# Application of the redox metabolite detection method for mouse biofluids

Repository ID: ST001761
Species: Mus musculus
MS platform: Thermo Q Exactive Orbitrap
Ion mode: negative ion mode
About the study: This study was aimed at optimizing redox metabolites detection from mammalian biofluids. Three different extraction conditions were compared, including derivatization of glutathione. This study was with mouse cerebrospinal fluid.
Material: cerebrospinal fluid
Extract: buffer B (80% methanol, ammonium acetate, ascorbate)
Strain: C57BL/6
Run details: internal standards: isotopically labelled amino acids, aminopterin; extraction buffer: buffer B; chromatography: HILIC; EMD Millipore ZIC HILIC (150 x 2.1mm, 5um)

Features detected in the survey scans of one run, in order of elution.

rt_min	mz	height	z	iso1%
2.69	229.035	1.0e5	-	-
2.69	298.943	6.2e4	-	-
2.69	297.025	2.9e4	-	-
2.69	329.052	2.7e4	-	-
2.69	237.002	2.6e4	-	-
2.69	123.020	2.3e4	-	-
2.69	223.134	2.1e4	-	-
2.69	94.030	2.0e4	-	-
2.72	197.057	1.9e4	-	-
2.72	206.039	1.9e4	-	-
2.72	227.020	1.9e4	-	-
2.74	238.036	7.3e4	-	-
2.74	244.046	6.5e4	-	-
2.74	131.071	4.6e4	-	-
2.74	287.041	4.5e4	-	-
2.74	220.147	4.2e4	-	-
2.74	242.031	4.2e4	-	-
2.74	406.100	2.0e4	-	-
2.74	173.118	1.9e4	-	-
2.77	170.046	6.1e4	-	-
2.77	92.022	5.8e4	-	-
2.77	346.042	3.3e4	-	-
2.77	206.991	2.8e4	-	-
2.77	103.040	2.5e4	-	-
2.77	301.057	2.4e4	-	-
2.77	77.970	2.1e4	-	-
2.77	165.997	1.9e4	-	-
2.79	224.020	4.5e4	-	-
2.79	310.042	3.7e4	-	-
2.79	247.035	3.1e4	-	-
2.79	112.988	2.4e4	-	-
2.79	184.961	2.3e4	-	-
2.79	187.061	1.9e4	-	-
2.79	381.232	1.9e4	-	-
2.82	243.051	5.2e4	-	-
2.82	93.019	4.2e4	-	-
2.82	330.047	4.2e4	-	-
2.82	247.046	3.6e4	-	-
2.82	332.063	3.1e4	-	-
2.82	210.041	2.8e4	-	-
2.82	227.129	2.6e4	-	-
2.82	168.976	2.4e4	-	-
2.82	213.015	2.3e4	-	-
2.82	151.077	2.1e4	-	-
2.82	267.144	1.9e4	-	-
2.82	123.045	1.9e4	-	-
2.84	138.020	1.4e5	-	-
2.84	286.057	3.4e4	-	-
2.84	199.098	3.2e4	-	-
2.84	173.082	2.6e4	-	-
2.84	326.052	2.2e4	-	-
2.87	157.005	8.9e4	-	-
2.87	200.020	4.6e4	-	-
2.87	173.046	2.7e4	-	-
2.87	133.066	2.5e4	-	-
2.87	268.236	2.4e4	-	-
2.87	159.103	2.3e4	-	-
2.87	212.020	2.1e4	-	-
2.87	166.023	2.1e4	-	-
2.87	109.029	2.0e4	-	-
2.87	141.031	1.9e4	-	-
2.89	242.067	2.2e4	-	-
2.89	233.030	1.4e5	-	-
2.89	188.987	5.1e4	-	-
2.89	169.062	4.6e4	-	-
2.89	204.051	2.9e4	-	-
2.89	231.015	2.7e4	-	-
2.89	112.040	2.2e4	-	-
2.89	125.097	2.0e4	-	-
2.89	315.291	1.9e4	-	-
2.92	323.062	4.9e4	-	-
2.92	274.029	4.2e4	-	-
2.92	185.046	4.2e4	-	-
2.92	157.062	4.0e4	-	-
2.92	96.009	3.8e4	-	-
2.92	133.014	3.0e4	-	-
2.92	156.999	2.4e4	-	-
2.92	94.984	2.1e4	-	-
2.92	170.082	2.1e4	-	-
2.92	141.056	2.0e4	-	-
2.92	173.118	1.9e4	-	-
2.94	272.041	5.4e4	-	-
2.94	98.996	4.5e4	-	-
2.94	156.991	3.7e4	-	-
2.97	190.036	1.6e5	-	-
2.97	291.036	1.3e5	-	-
2.97	257.067	9.0e4	1	19
2.97	171.066	5.3e4	-	-
2.97	125.025	3.6e4	-	-
2.97	211.025	3.4e4	-	-
2.97	92.026	3.0e4	-	-
2.97	255.051	2.8e4	-	-
2.97	123.009	2.6e4	-	-
2.97	99.004	2.3e4	-	-
2.97	144.976	2.0e4	-	-
2.99	172.025	1.3e5	-	-
2.99	182.989	3.9e4	-	-
2.99	125.900	3.9e4	-	-
2.99	116.035	3.2e4	-	-
2.99	157.069	2.9e4	-	-
2.99	465.305	2.6e4	-	-
2.99	153.092	2.5e4	-	-
2.99	199.134	2.4e4	-	-
2.99	88.988	2.4e4	-	-
2.99	136.974	2.3e4	-	-
2.99	213.143	1.9e4	-	-
2.99	113.097	1.9e4	-	-
3.02	127.004	5.6e4	-	-
3.02	213.041	5.1e4	-	-
3.02	141.019	4.6e4	-	-
3.02	93.019	3.2e4	-	-
3.02	91.040	2.8e4	-	-
3.02	194.083	2.6e4	-	-
3.02	96.970	2.2e4	-	-
3.02	374.074	2.1e4	-	-
3.02	241.992	2.0e4	-	-
3.02	145.087	1.9e4	-	-
3.02	213.016	1.9e4	-	-
3.02	307.265	1.9e4	-	-
3.02	268.046	1.9e4	-	-
3.04	95.980	1.5e5	-	-
3.04	116.935	1.2e5	-	-
3.04	186.041	1.1e5	-	-
3.04	132.868	8.3e4	-	-
3.04	142.051	7.7e4	-	-
3.04	144.030	7.4e4	-	-
3.04	125.900	6.3e4	-	-
3.04	156.962	5.9e4	-	-
3.04	220.937	5.3e4	-	-
3.04	157.038	4.9e4	-	-
3.04	232.925	4.9e4	-	-
3.04	157.066	4.9e4	-	-
3.04	386.074	4.5e4	-	-
3.04	134.865	4.4e4	-	-
3.04	127.077	4.0e4	-	-
3.04	196.867	3.6e4	-	-
3.04	137.905	3.2e4	-	-
3.04	225.041	3.1e4	-	-
3.04	277.057	3.1e4	-	-
3.04	157.029	3.0e4	-	-
3.04	443.096	3.0e4	-	-
3.04	285.026	3.0e4	-	-
3.04	173.046	2.7e4	-	-
3.04	207.012	2.7e4	-	-
3.04	222.915	2.7e4	-	-
3.04	136.863	2.7e4	-	-
3.04	404.085	2.6e4	-	-
3.04	282.912	2.6e4	-	-
3.04	334.897	2.5e4	-	-
3.04	245.947	2.4e4	-	-
3.04	356.064	2.1e4	-	-
3.04	475.122	2.0e4	-	-
3.04	341.116	2.0e4	-	-
3.04	138.942	2.0e4	-	-
3.04	125.097	1.9e4	-	-
3.04	270.063	1.8e4	-	-
3.06	293.052	1.3e5	1	13
3.06	261.062	2.0e4	-	-
3.07	105.936	1.2e5	-	-
3.07	107.934	5.7e4	-	-
3.07	157.000	3.2e4	-	-
3.07	298.047	3.1e4	-	-
3.07	232.047	2.8e4	-	-
3.07	311.053	2.3e4	-	-
3.07	233.192	2.3e4	-	-
3.10	155.047	1.4e5	-	-
3.10	262.057	5.5e4	-	-
3.10	194.869	4.5e4	-	-
3.10	187.061	2.9e4	-	-
3.10	156.995	2.2e4	-	-
3.10	249.171	2.0e4	-	-
3.10	426.861	2.0e4	-	-
3.10	153.092	2.0e4	-	-
3.12	123.902	1.6e5	-	-
3.12	96.978	1.0e5	-	-
3.12	132.930	9.9e4	-	-
3.12	297.073	7.6e4	1	19
3.12	212.835	7.5e4	-	-
3.12	289.021	6.6e4	-	-
3.12	214.833	5.4e4	-	-
3.12	173.009	5.3e4	-	-
3.12	223.799	5.0e4	-	-
3.12	123.057	3.5e4	-	-
3.12	225.796	3.5e4	-	-
3.12	167.047	3.4e4	-	-
3.12	302.052	3.2e4	-	-
3.12	205.833	2.6e4	-	-
3.12	207.140	2.5e4	-	-
3.12	419.065	2.4e4	-	-
3.12	221.183	2.2e4	-	-
3.12	257.925	2.1e4	-	-
3.15	228.015	4.8e4	-	-
3.15	166.999	3.7e4	-	-
3.15	123.009	3.4e4	-	-
3.15	93.019	3.0e4	-	-
3.15	277.145	2.9e4	-	-
3.15	265.164	2.5e4	-	-
3.15	259.054	2.3e4	-	-
3.15	153.992	2.2e4	-	-
3.15	227.194	2.2e4	-	-
3.15	97.030	2.1e4	-	-
3.15	180.034	2.0e4	-	-
3.15	112.041	1.9e4	-	-
3.15	155.035	1.9e4	-	-
3.17	271.010	9.1e4	-	-
3.17	117.056	1.6e5	-	-
3.17	299.998	5.6e4	1	5
3.17	99.045	4.9e4	-	-
3.17	221.801	3.6e4	-	-
3.17	207.012	3.1e4	-	-
3.17	142.999	2.9e4	-	-
3.17	275.013	2.2e4	-	-
3.17	159.041	2.1e4	-	-
3.19	292.068	3.6e4	-	-
3.20	189.029	1.1e5	-	-
3.20	186.114	2.5e4	-	-
3.20	163.025	2.1e4	-	-
3.22	299.041	7.7e4	1	19
3.22	199.025	2.4e4	-	-
3.24	317.052	3.8e4	-	-
3.25	257.982	1.4e5	-	-
3.25	130.999	1.4e5	-	-
3.25	143.035	9.9e4	-	-
3.25	377.037	3.2e4	-	-
3.25	194.082	3.1e4	-	-
3.25	184.968	3.1e4	-	-
3.25	128.012	2.9e4	-	-
3.25	301.021	2.7e4	-	-
3.25	93.019	2.7e4	-	-
3.25	298.943	2.6e4	-	-
3.25	344.063	1.9e4	-	-
3.27	283.057	1.0e5	-	-
3.27	94.993	3.5e4	-	-
3.27	116.035	3.2e4	-	-
3.27	170.010	2.9e4	-	-
3.27	186.017	2.2e4	-	-
3.27	146.046	2.2e4	-	-
3.27	136.975	1.9e4	-	-
3.29	288.956	3.4e4	-	-
3.29	300.986	2.1e4	-	-
3.30	169.087	4.6e4	-	-
3.30	91.040	3.0e4	-	-
3.30	372.972	2.4e4	-	-
3.30	439.100	2.4e4	-	-
3.30	142.015	2.0e4	-	-
3.30	125.061	1.9e4	-	-
3.32	202.036	4.3e4	-	-
3.32	156.943	3.1e4	-	-
3.32	93.019	2.9e4	-	-
3.32	254.031	2.8e4	-	-
3.32	252.994	2.6e4	-	-
3.32	213.002	2.5e4	-	-
3.32	169.008	2.4e4	-	-
3.32	359.026	2.4e4	-	-
3.32	257.031	2.2e4	-	-
3.32	164.978	2.2e4	-	-
3.32	294.135	2.1e4	-	-
3.35	257.982	1.2e5	-	-
3.35	119.035	1.0e5	-	-
3.35	327.036	7.5e4	-	-
3.35	260.049	5.7e4	-	-
3.35	330.047	3.4e4	-	-
3.35	298.943	3.1e4	-	-
3.35	111.045	2.9e4	-	-
3.35	262.029	2.9e4	-	-
3.35	269.213	2.7e4	-	-
3.35	166.015	2.1e4	-	-
3.37	191.020	1.5e5	-	-
3.37	313.057	1.0e5	1	20
3.37	405.030	3.9e4	-	-
3.37	219.015	3.8e4	-	-
3.37	230.031	3.6e4	-	-
3.37	88.988	2.2e4	-	-
3.37	201.114	2.1e4	-	-
3.40	155.994	6.9e4	-	-
3.40	151.052	5.6e4	-	-
3.40	72.993	5.6e4	-	-
3.40	168.031	3.5e4	-	-
3.40	269.031	2.9e4	-	-
3.40	127.999	2.3e4	-	-
3.40	395.048	2.1e4	-	-
3.40	222.984	2.1e4	-	-
3.40	221.182	2.0e4	-	-
3.42	274.057	2.4e4	-	-
3.42	373.042	7.7e4	-	-
3.42	139.077	3.8e4	-	-
3.42	187.061	2.5e4	-	-
3.42	138.056	2.2e4	-	-
3.42	77.970	1.9e4	-	-
3.45	271.046	4.1e4	-	-
3.45	108.009	4.1e4	-	-
3.45	199.098	2.9e4	-	-
3.45	125.900	2.9e4	-	-
3.45	276.045	1.9e4	-	-
3.47	217.036	1.3e5	-	-
3.47	179.994	7.4e4	-	-
3.47	316.068	6.4e4	-	-
3.47	185.057	6.0e4	-	-
3.47	112.004	5.6e4	-	-
3.47	140.036	5.6e4	-	-
3.47	98.001	2.3e4	-	-
3.47	159.103	2.1e4	-	-
3.47	213.016	2.0e4	-	-
3.47	334.079	2.0e4	-	-
3.50	345.047	9.3e4	-	-
3.50	113.036	6.7e4	-	-
3.50	151.999	4.1e4	-	-
3.50	360.889	2.0e4	-	-
3.52	288.073	6.6e4	1	14
3.52	197.021	3.3e4	-	-
3.52	92.026	2.8e4	-	-
3.52	162.013	2.7e4	-	-
3.52	236.174	2.4e4	-	-
3.52	257.925	2.0e4	-	-
3.54	299.089	3.0e4	-	-
3.55	221.031	5.6e4	-	-
3.55	212.057	5.4e4	-	-
3.55	116.960	5.0e4	-	-
3.55	307.085	4.5e4	-	-
3.55	166.023	3.1e4	-	-
3.55	93.019	2.8e4	-	-
3.55	207.139	2.6e4	-	-
3.55	194.940	2.6e4	-	-
3.55	334.897	2.5e4	-	-
3.55	170.083	2.2e4	-	-
3.55	285.026	2.1e4	-	-
3.57	145.014	1.3e5	-	-
3.57	169.000	3.9e4	-	-
3.57	129.031	3.4e4	-	-
3.59	253.020	3.6e4	-	-
3.60	182.046	8.3e4	-	-
3.60	178.996	4.3e4	-	-
3.60	184.996	4.0e4	-	-
3.60	183.103	3.7e4	-	-
3.60	159.067	3.5e4	-	-
3.60	490.412	2.6e4	-	-
3.60	211.134	2.5e4	-	-
3.60	244.906	2.5e4	-	-
3.60	341.197	2.2e4	-	-
3.60	313.079	2.1e4	-	-
3.60	166.015	2.1e4	-	-
3.60	212.076	2.0e4	-	-
3.62	250.057	6.2e4	-	-
3.62	224.083	4.2e4	-	-
3.62	230.067	4.0e4	-	-
3.62	227.129	2.4e4	-	-
3.62	163.077	2.3e4	-	-
3.62	141.991	2.3e4	-	-
3.65	269.987	1.2e5	-	-
3.65	96.978	1.1e5	-	-
3.65	184.998	8.9e4	-	-
3.65	185.023	5.6e4	-	-
3.65	284.041	3.3e4	-	-
3.65	156.943	2.9e4	-	-
3.65	184.968	2.9e4	-	-
3.65	294.904	2.5e4	-	-
3.65	144.976	2.4e4	-	-
3.65	204.051	2.3e4	-	-
3.65	352.948	2.2e4	-	-
3.67	123.057	1.4e5	-	-
3.67	145.051	9.0e4	-	-
3.67	220.147	4.9e4	-	-
3.67	288.036	4.4e4	-	-
3.67	133.041	3.7e4	-	-
3.67	312.956	3.7e4	-	-
3.67	133.992	2.7e4	-	-
3.67	281.078	2.7e4	-	-
3.67	168.030	2.6e4	-	-
3.67	155.046	2.1e4	-	-
3.67	141.056	1.9e4	-	-
3.70	153.067	1.6e5	-	-
3.70	185.020	6.7e4	-	-
3.70	125.991	4.5e4	-	-
3.70	246.984	3.1e4	-	-
3.70	138.056	2.5e4	-	-
3.70	185.038	2.2e4	-	-
3.70	262.153	2.0e4	-	-
3.72	121.041	1.3e5	-	-
3.72	371.026	3.3e4	-	-
3.72	313.165	2.9e4	-	-
3.72	185.076	2.4e4	-	-
3.72	381.068	2.4e4	-	-
3.72	201.114	2.2e4	-	-
3.72	197.958	2.0e4	-	-
3.72	265.164	1.9e4	-	-
3.75	96.993	5.1e4	-	-
3.75	259.985	4.9e4	-	-
3.75	261.025	4.1e4	-	-
3.75	93.019	3.6e4	-	-
3.75	125.996	3.5e4	-	-
3.75	96.985	3.3e4	-	-
3.75	184.993	3.3e4	-	-
3.75	185.027	2.9e4	-	-
3.75	184.941	2.9e4	-	-
3.75	157.051	2.7e4	-	-
3.75	211.134	2.3e4	-	-
3.75	112.999	2.0e4	-	-
3.75	297.280	2.0e4	-	-
3.75	167.046	1.9e4	-	-
3.75	251.165	1.9e4	-	-
